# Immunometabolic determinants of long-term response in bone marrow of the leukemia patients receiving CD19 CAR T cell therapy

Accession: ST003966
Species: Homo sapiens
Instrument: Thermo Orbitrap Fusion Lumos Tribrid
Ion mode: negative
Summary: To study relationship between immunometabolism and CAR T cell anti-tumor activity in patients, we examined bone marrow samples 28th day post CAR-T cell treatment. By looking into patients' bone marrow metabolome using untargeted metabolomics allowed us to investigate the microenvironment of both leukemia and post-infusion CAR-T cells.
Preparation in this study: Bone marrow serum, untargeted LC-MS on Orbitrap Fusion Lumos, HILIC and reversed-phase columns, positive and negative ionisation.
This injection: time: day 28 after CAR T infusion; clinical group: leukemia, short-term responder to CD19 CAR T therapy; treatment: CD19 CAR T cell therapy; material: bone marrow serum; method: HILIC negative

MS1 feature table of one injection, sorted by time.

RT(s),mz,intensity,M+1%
139,285.2707,2.4e5,-
139,167.0350,2.0e5,-
139,215.0924,1.9e5,-
139,299.2593,1.8e5,-
139,299.1491,1.7e5,-
139,524.2788,1.7e5,-
139,199.0071,1.5e5,-
139,329.2336,1.3e5,-
139,76.9700,1.3e5,-
139,297.2799,1.2e5,-
139,222.1136,1.1e5,-
139,299.0751,9.6e4,-
139,270.2075,9.5e4,-
139,283.1186,8.3e4,-
139,112.0041,7.4e4,-
139,328.0367,1.2e6,9
139,148.0404,1.0e6,-
139,94.9807,7.8e5,-
139,216.0778,6.2e5,-
139,582.3784,5.6e5,-
139,145.0870,5.0e5,-
139,217.0423,4.9e5,21
139,265.1478,3.8e5,-
139,158.9501,3.7e5,-
139,160.9374,3.3e5,-
139,291.2000,3.1e5,-
139,143.0713,2.6e5,-
139,239.1289,2.5e5,-
139,329.0292,2.5e5,-
139,71.0502,1.7e5,-
139,267.1601,1.7e5,-
139,312.2545,1.7e5,-
139,285.2072,1.6e5,-
139,395.0624,1.5e5,-
139,111.0312,1.3e5,-
139,245.1396,1.3e5,-
139,337.2365,1.3e5,-
139,433.2811,1.2e5,-
139,152.0353,1.2e5,-
139,353.2335,1.1e5,-
